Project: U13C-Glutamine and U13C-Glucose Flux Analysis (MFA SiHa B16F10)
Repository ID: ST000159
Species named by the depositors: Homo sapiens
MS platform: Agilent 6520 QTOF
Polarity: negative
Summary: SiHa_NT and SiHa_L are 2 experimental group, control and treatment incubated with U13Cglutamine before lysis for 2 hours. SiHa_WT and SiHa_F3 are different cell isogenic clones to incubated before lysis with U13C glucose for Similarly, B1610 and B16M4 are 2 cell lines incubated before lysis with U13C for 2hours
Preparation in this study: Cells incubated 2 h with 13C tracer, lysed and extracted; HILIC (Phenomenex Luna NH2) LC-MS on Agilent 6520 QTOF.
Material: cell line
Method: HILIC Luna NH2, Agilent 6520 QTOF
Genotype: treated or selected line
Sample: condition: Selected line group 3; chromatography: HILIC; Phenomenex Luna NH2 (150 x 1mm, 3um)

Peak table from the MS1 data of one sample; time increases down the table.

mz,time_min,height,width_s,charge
615.148,17.00,2.8e3,20,1
689.056,17.00,1.6e3,19,1
253.019,17.00,1.6e3,26,-
306.571,17.00,1.1e3,17,-
270.878,17.01,2.8e3,5,-
255.233,17.03,1.4e3,42,-
652.104,17.06,1.7e3,23,-
330.877,17.08,1.3e3,5,-
134.931,17.10,1.5e3,17,-
294.867,17.10,1.3e3,14,-
806.992,17.11,1.6e3,77,-
310.887,17.11,1.4e3,9,-
769.055,17.11,9.8e2,17,-
292.887,17.13,2.6e3,4,-
983.003,17.13,1.4e3,85,-
271.099,17.13,1.3e3,29,-
230.910,17.15,2.0e3,19,-
118.952,17.15,1.6e3,15,-
447.278,17.15,9.8e2,15,-
196.916,17.18,3.3e3,12,-
294.872,17.18,1.3e3,7,-
198.919,17.18,1.1e3,8,-
408.801,17.20,1.2e3,23,-
265.040,17.20,1.2e3,10,-
211.077,17.20,1.1e3,45,-
234.908,17.21,3.6e3,15,-
292.883,17.21,2.6e3,9,-
216.926,17.21,2.5e3,16,-
214.924,17.23,2.6e3,20,-
352.856,17.23,2.5e3,33,-
276.866,17.23,1.1e3,13,-
134.927,17.25,2.4e3,34,-
96.971,17.25,1.8e3,26,-
250.863,17.25,1.6e3,16,-
216.876,17.25,1.3e3,14,-
390.818,17.25,1.1e3,17,-
406.806,17.25,9.8e2,17,-
328.832,17.26,1.3e3,37,-
233.923,17.28,1.9e3,24,-
256.890,17.28,1.8e3,9,-
290.872,17.28,1.4e3,21,-
370.829,17.28,1.3e3,9,-
175.949,17.28,1.3e3,18,-
150.940,17.30,2.1e3,33,-
368.831,17.30,1.7e3,21,-
332.848,17.30,1.6e3,28,-
271.095,17.30,1.1e3,8,-
254.957,17.30,1.1e3,43,-
312.854,17.31,1.6e3,5,-
118.949,17.31,1.3e3,6,-
230.912,17.33,2.0e3,22,-
152.933,17.33,1.0e3,27,-
310.830,17.35,1.8e3,15,-
152.931,17.35,9.9e2,8,-
346.844,17.36,1.6e3,31,-
193.055,17.36,1.0e3,11,-
178.895,17.38,1.9e3,14,-
197.907,17.40,1.4e3,11,-
534.211,17.40,1.0e3,19,-
351.858,17.41,1.6e3,27,-
276.857,17.43,1.6e3,4,-
216.875,17.43,1.2e3,9,-
136.892,17.43,1.1e3,17,-
178.893,17.46,2.2e3,22,-
311.994,17.46,1.7e3,24,-
256.880,17.46,1.2e3,23,-
134.895,17.48,3.1e3,20,-
312.988,17.48,1.0e3,22,-
290.863,17.48,9.7e2,9,-
154.884,17.51,3.7e3,18,-
236.952,17.51,2.2e3,27,-
197.908,17.51,1.3e3,18,-
247.056,17.53,2.0e3,20,-
272.095,17.53,1.0e3,7,-
310.007,17.55,1.5e3,25,-
197.905,17.55,1.4e3,10,-
285.098,17.55,1.3e3,58,-
198.907,17.55,1.0e3,45,-
176.981,17.56,2.4e3,131,-
140.938,17.56,1.7e3,164,-
263.012,17.60,1.2e3,16,-
308.881,17.60,1.2e3,26,-
270.931,17.61,2.0e3,6,-
310.890,17.61,1.2e3,6,-
238.868,17.63,1.5e3,14,-
118.929,17.63,1.5e3,10,-
222.885,17.63,1.3e3,17,-
134.970,17.63,1.3e3,37,-
260.882,17.63,1.0e3,7,-
254.878,17.65,2.1e3,26,-
983.001,17.66,1.4e3,94,-
275.107,17.66,1.0e3,21,-
230.911,17.68,2.2e3,8,-
272.092,17.68,1.1e3,53,-
234.916,17.70,1.5e3,7,-
193.056,17.70,1.1e3,17,-
381.986,17.70,9.8e2,12,-
146.028,17.71,1.1e3,8,-
278.856,17.71,9.7e2,9,-
332.852,17.73,1.5e3,45,-
